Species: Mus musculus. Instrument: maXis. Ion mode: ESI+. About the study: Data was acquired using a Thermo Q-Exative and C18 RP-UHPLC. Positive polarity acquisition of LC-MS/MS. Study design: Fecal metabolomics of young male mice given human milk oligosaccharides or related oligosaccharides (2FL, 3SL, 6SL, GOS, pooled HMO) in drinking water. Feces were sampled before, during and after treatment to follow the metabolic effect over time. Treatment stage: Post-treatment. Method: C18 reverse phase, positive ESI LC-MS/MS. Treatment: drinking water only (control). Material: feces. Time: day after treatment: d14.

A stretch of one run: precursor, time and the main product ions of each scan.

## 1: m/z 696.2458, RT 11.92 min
194.130:18 221.009:18 374.746:18 382.942:24 387.261:18 388.263:19 426.295:18 453.313:23 482.390:18 485.330:19 510.856:20 551.383:19 562.400:17 563.412:17 605.434:18 613.936:17 659.983:17 677.477:19 680.639:19 691.552:18 692.729:18 692.776:19 692.980:22 693.283:18 693.411:20 693.514:24 694.022:19 696.250:100

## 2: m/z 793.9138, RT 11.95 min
366.242:2 371.264:3 380.258:3 409.285:3 447.301:3 453.310:4 460.828:3 467.332:3 496.355:4 506.361:2 511.360:3 561.393:2 589.925:3 598.415:3 622.452:2 663.967:3 744.882:8 745.216:14 745.356:3 745.481:4 745.548:23 745.898:8 746.002:3 746.216:6 746.562:3 746.876:4 789.587:2 793.914:100

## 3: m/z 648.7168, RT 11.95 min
175.141:4 177.018:5 177.132:5 207.988:4 209.151:4 343.242:4 373.257:6 381.257:8 389.272:6 399.133:4 410.275:6 411.275:4 439.299:5 449.293:5 467.335:4 468.327:4 473.995:4 489.326:7 496.354:4 548.378:4 595.646:6 620.459:5 621.441:4 635.660:5 637.456:4 645.310:5 646.907:6 648.712:100

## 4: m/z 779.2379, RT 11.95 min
115.082:4 117.096:4 157.113:5 237.172:4 238.171:4 267.182:5 306.206:4 344.239:4 380.258:7 402.273:5 409.293:5 433.297:8 438.324:4 448.318:4 460.317:6 460.357:4 467.834:4 489.853:8 518.868:6 547.382:4 621.447:5 696.516:5 723.522:5 759.561:8 759.861:5 777.307:4 777.556:5 779.238:100

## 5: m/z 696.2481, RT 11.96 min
158.965:23 166.135:15 337.724:15 388.940:17 393.182:15 410.275:18 417.292:23 424.290:22 446.298:22 461.005:15 464.002:15 478.103:15 512.349:16 517.333:15 571.001:15 577.899:19 584.499:18 589.925:15 620.945:19 649.462:15 658.038:17 659.971:20 660.222:15 667.460:16 679.460:23 692.745:26 694.487:15 696.248:100

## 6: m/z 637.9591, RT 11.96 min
149.029:12 181.021:11 221.007:12 252.977:12 273.181:12 346.238:13 347.204:12 365.065:13 373.259:12 392.276:14 401.946:12 402.281:21 409.788:11 428.292:12 439.314:13 453.317:12 467.318:12 495.374:12 497.837:12 505.352:16 511.867:12 540.378:11 542.395:13 584.904:19 591.920:12 631.457:13 633.667:17 637.960:100

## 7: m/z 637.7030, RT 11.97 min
135.122:14 177.064:13 193.019:12 275.174:12 330.223:12 336.243:13 365.282:12 380.282:12 381.260:13 397.262:25 419.032:13 432.292:14 433.215:12 453.189:12 460.320:14 467.829:13 468.317:13 468.833:14 525.359:13 533.033:14 533.377:14 534.383:14 553.873:15 554.882:12 576.100:14 583.390:12 621.453:17 637.703:100

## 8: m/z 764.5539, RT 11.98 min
117.095:5 158.969:8 186.124:5 342.233:4 371.254:4 409.278:8 438.306:13 438.804:6 468.347:5 496.356:5 524.862:5 612.434:4 613.457:10 660.227:5 669.993:4 679.491:7 729.006:5 744.871:36 745.206:37 745.317:6 745.541:19 745.882:12 746.229:8 752.172:5 756.589:5 760.884:5 762.771:5 764.556:100

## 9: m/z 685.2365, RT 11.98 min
235.175:13 313.053:13 330.895:14 343.236:17 352.232:14 371.234:15 388.255:13 417.289:12 474.974:15 475.324:13 518.366:15 584.421:15 604.905:12 635.945:16 641.442:12 648.462:15 649.184:13 650.451:13 670.485:19 670.967:14 671.992:16 679.465:12 681.222:13 681.496:12 681.741:25 682.241:14 685.235:100

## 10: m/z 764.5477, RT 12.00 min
158.967:5 182.826:3 215.147:5 351.763:3 380.271:5 380.779:4 409.288:5 438.306:8 447.313:5 467.327:4 496.342:9 505.346:3 516.909:3 525.865:4 554.377:4 591.442:4 699.493:4 729.252:5 732.755:3 744.874:21 745.206:23 745.536:12 745.871:13 756.501:3 758.892:4 760.865:3 761.565:3 764.548:100

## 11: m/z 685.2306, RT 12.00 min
158.972:14 186.133:8 328.221:9 342.220:8 343.230:10 345.722:9 348.898:9 366.744:8 379.756:8 403.496:9 412.281:9 415.775:9 433.291:11 475.331:9 490.320:10 509.357:8 528.019:8 536.030:10 555.390:10 613.920:10 648.971:8 670.457:15 678.967:8 681.709:9 681.986:8 682.216:8 682.385:10 685.234:100

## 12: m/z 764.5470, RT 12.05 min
157.114:2 331.208:2 351.243:3 380.260:3 389.261:3 409.274:6 409.774:3 438.299:2 439.305:2 447.303:4 467.321:3 467.824:4 468.328:2 468.819:2 496.340:3 496.848:2 505.341:2 526.871:2 583.410:3 583.919:2 641.447:2 732.751:2 737.522:2 744.860:4 745.200:5 745.541:3 759.556:2 764.546:100
